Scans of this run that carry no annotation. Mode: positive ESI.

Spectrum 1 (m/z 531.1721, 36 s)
dominant (over 60%):
277.0791 204.0633
major (25 to 60%):
259.0687
minor (5 to 25%):
112.0370 278.0879 188.0320 229.0584 260.0719 205.0668 94.0272
trace (up to 5%):
277.0503 166.0520 160.0388 281.1529

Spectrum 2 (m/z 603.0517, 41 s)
dominant (over 60%):
263.0073 244.9967 219.0177
major (25 to 60%):
281.1491 201.0071 415.0185
minor (5 to 25%):
175.0278 173.0123 186.9918 237.0285 287.0077 371.0298 166.0501 155.0016 205.0049 433.0305 264.0155 416.0287

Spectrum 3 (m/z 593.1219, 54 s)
dominant (over 60%):
382.0747 185.0423
major (25 to 60%):
231.0478
minor (5 to 25%):
383.0905 203.0538
trace (up to 5%):
140.0693 363.1974 232.0558 186.0468 109.0300 281.2511

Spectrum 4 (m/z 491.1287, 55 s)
dominant (over 60%):
418.1112
major (25 to 60%):
161.0211
minor (5 to 25%):
419.1142 330.0947 192.0633 491.1293 329.0833 133.0625
trace (up to 5%):
160.0378 162.0542 150.0569 298.0710

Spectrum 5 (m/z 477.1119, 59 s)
dominant (over 60%):
266.0636 404.0948
major (25 to 60%):
161.0211
minor (5 to 25%):
234.0408 340.0857 267.0706 441.0968 166.0525 405.1030 147.0453 330.0956 368.0814 372.0713 354.0651
trace (up to 5%):
183.8252 163.0398

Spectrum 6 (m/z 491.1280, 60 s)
dominant (over 60%):
418.1111
major (25 to 60%):
161.0212 330.0946 491.1299 419.1144
minor (5 to 25%):
329.0829 340.0857 192.0635 386.0842 160.0387 403.1199 455.1162 331.1031 162.0550 368.0786
trace (up to 5%):
163.0404 418.0584 313.0699

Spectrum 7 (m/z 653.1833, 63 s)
dominant (over 60%):
653.1798
minor (5 to 25%):
231.0512 396.0941 621.1603 565.1703 455.1120 340.0849 160.0387 593.1726 288.7094 306.0566 188.0730 158.9451 169.0696 132.9272 217.2310

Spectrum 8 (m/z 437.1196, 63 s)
dominant (over 60%):
166.0500
major (25 to 60%):
138.0551 163.0390
minor (5 to 25%):
139.0391 110.0601 301.1006 258.0756 276.0911 203.0706 230.0814 167.0537 152.0709 216.0661 175.0782 208.0644 122.0616 237.0114
trace (up to 5%):
139.0602

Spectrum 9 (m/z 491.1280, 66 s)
dominant (over 60%):
340.0794 418.1108
minor (5 to 25%):
491.1286 368.0754 341.0829 419.1138 161.0218 386.0839 160.0393 330.1006 312.0884 294.0783 417.1340
trace (up to 5%):
441.0980 385.1061 403.1160 248.0552 473.1241

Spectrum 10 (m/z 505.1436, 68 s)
dominant (over 60%):
417.1270 385.1016 160.0373 505.1426
major (25 to 60%):
441.0997 353.0732 473.1255
minor (5 to 25%):
418.1347 192.0658 140.0696 386.1086 325.0833 354.0845 241.0062 335.0658 144.9455 178.0839 203.0456

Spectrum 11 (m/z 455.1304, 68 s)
dominant (over 60%):
138.0551 294.0945 166.0501
minor (5 to 25%):
196.0605 110.0601 258.0758 140.0705 304.0872 208.0614 295.0986 139.0394 96.0445 152.0730 203.0730 276.0868 139.0617 178.0526 230.0846

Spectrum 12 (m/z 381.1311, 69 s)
dominant (over 60%):
138.0550
minor (5 to 25%):
110.0602 166.0499 139.0602 258.0793 139.0411
trace (up to 5%):
203.0720 230.0835 290.1040 226.0748 194.0464 140.0695 120.0820 152.0713

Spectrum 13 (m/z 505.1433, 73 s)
dominant (over 60%):
385.1009 417.1269 160.0372
major (25 to 60%):
353.0767 505.1412
minor (5 to 25%):
418.1344 248.0557 441.0987 325.0840 386.1091 307.0726 354.0822 192.0659 410.0754 222.9945 174.1489 247.7254
trace (up to 5%):
101.0586

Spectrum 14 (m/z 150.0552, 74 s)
dominant (over 60%):
150.0574
minor (5 to 25%):
122.0618 122.0210 133.0304 128.0212 132.0464
trace (up to 5%):
99.0046 100.0256 132.0056 95.0504 105.0351 105.0036 94.0665 146.0322 134.0321 107.0506 123.0652 118.0365

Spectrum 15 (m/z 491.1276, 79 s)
dominant (over 60%):
418.1100
major (25 to 60%):
491.1284 441.0905 161.0208 340.0845 419.1227
minor (5 to 25%):
160.0391 403.1167 330.1319 342.0968 353.0814 386.0908 473.1233 413.1035 166.0510 325.0858 368.0789 459.1038

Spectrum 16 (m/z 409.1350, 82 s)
dominant (over 60%):
212.0668 193.0606 169.0609
major (25 to 60%):
180.0406 244.0927 125.0710 166.0500 185.0556
minor (5 to 25%):
155.0469 138.0567 187.0741 124.0643 194.0672 140.0711 150.0571 109.0403 177.0557 139.0643

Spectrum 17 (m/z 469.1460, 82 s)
dominant (over 60%):
138.0550 166.0500
major (25 to 60%):
258.0758
minor (5 to 25%):
208.0605 110.0601 290.1019 196.0604 152.0707 230.0813 139.0583 318.0979 203.0704 224.0555 167.0536 276.0847 313.0820 331.0923 317.0768

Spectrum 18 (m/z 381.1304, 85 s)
dominant (over 60%):
138.0551
major (25 to 60%):
219.0770
minor (5 to 25%):
110.0602 139.0584 166.0526 258.0754 139.0407 185.0447 323.0929 381.1347
trace (up to 5%):
203.0730 290.1082 263.0948 230.0839

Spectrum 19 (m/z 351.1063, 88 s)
dominant (over 60%):
351.1057
minor (5 to 25%):
139.0390 188.0317 236.0952 230.1436 138.0564
trace (up to 5%):
111.0453 189.0385 90.9776 140.0435 166.0520 185.0437 271.1114 84.0815 163.0401 84.9605 240.0210 75.0661

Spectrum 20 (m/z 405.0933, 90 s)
dominant (over 60%):
166.0500
major (25 to 60%):
138.0551
minor (5 to 25%):
110.0601 194.0477 216.0691 244.0630 167.0556 86.0973 258.0806 210.0424 127.0404 230.0829 220.0986
trace (up to 5%):
123.0454 286.0746 276.0894 332.0804 337.0937

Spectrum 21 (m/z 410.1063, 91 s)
dominant (over 60%):
245.0632 410.1060
minor (5 to 25%):
246.0664
trace (up to 5%):
271.0934 213.1258 166.0520 178.0518

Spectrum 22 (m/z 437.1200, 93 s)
dominant (over 60%):
166.0500
major (25 to 60%):
138.0550
minor (5 to 25%):
110.0602 139.0392 167.0537 258.0764 194.0450 86.0966 111.0442 203.0734
trace (up to 5%):
276.0866 139.0602 226.0711 230.0849 122.0614 164.0187 301.1044 163.0414

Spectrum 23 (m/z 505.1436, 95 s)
dominant (over 60%):
455.1065 505.1423
major (25 to 60%):
160.0371 163.0396 367.0896
minor (5 to 25%):
456.1107 340.0844 417.1362 329.1164 423.0887 323.0792 322.0735 166.0513 427.1130 349.0863 248.0553 437.1035 445.1248

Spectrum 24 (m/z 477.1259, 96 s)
dominant (over 60%):
263.0334 139.0629 140.0709
major (25 to 60%):
152.0706 181.0610 338.0639 210.0230 315.0150 138.0549 163.0391 124.0078 276.9999
minor (5 to 25%):
164.0710 209.0231 124.0392 155.0838 333.0303 404.1031

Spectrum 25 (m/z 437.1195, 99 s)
dominant (over 60%):
166.0500
major (25 to 60%):
138.0550
minor (5 to 25%):
110.0602 139.0391 234.9900 167.0535 158.9742 194.0446 258.0760
trace (up to 5%):
164.0168 111.0441 203.0706 261.9837 139.0601 123.0443 216.9801 230.0816 237.9792

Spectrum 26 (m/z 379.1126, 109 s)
dominant (over 60%):
379.1117
major (25 to 60%):
259.0688
minor (5 to 25%):
200.0318 143.0316 138.0551 163.0392 260.0720
trace (up to 5%):
178.0499 210.0107 228.0217 194.0475 259.0429 162.0551 110.0612 201.0390 218.0452 231.0780 164.0449

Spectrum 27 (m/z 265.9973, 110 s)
dominant (over 60%):
226.0093 84.9599
major (25 to 60%):
244.0197 265.9972
minor (5 to 25%):
102.9703 136.0619 247.9863 166.0501 120.9811 170.0217 216.0253 234.1353 177.0571
trace (up to 5%):
129.1024 86.0965 224.0174 227.0123 210.0102

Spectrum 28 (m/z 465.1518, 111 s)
dominant (over 60%):
195.0112
minor (5 to 25%):
139.0406 181.0393 166.0523 137.0251 147.0459 239.1300 327.1038 300.0913 318.0994 138.0569
trace (up to 5%):
196.0618 313.0854 86.0971 301.0947 168.0672 373.1088 248.0576

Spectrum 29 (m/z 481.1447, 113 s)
dominant (over 60%):
166.0501 181.0370
major (25 to 60%):
196.0605 138.0551
minor (5 to 25%):
168.0656 224.0555 147.0441 123.0442 110.0603 167.0537 182.0406 226.0716 194.0453 239.0265 153.0568 164.0364 256.0858 197.0670

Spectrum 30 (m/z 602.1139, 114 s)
dominant (over 60%):
248.0529
major (25 to 60%):
147.0442 231.0113
minor (5 to 25%):
377.0481 169.0261 249.0563 160.0370 148.0476 454.9986 264.9865 150.9913
trace (up to 5%):
158.9966 239.0236 119.0492 177.0074 131.0017 216.0273 378.0508

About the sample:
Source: Zea mays
Mass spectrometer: Q-Exactive
Preparation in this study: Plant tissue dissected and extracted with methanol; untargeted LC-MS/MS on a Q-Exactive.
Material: corn plant tissue
Treatment: untreated control
Extract: methanol
Study: Corn-Bacillus Interaction V
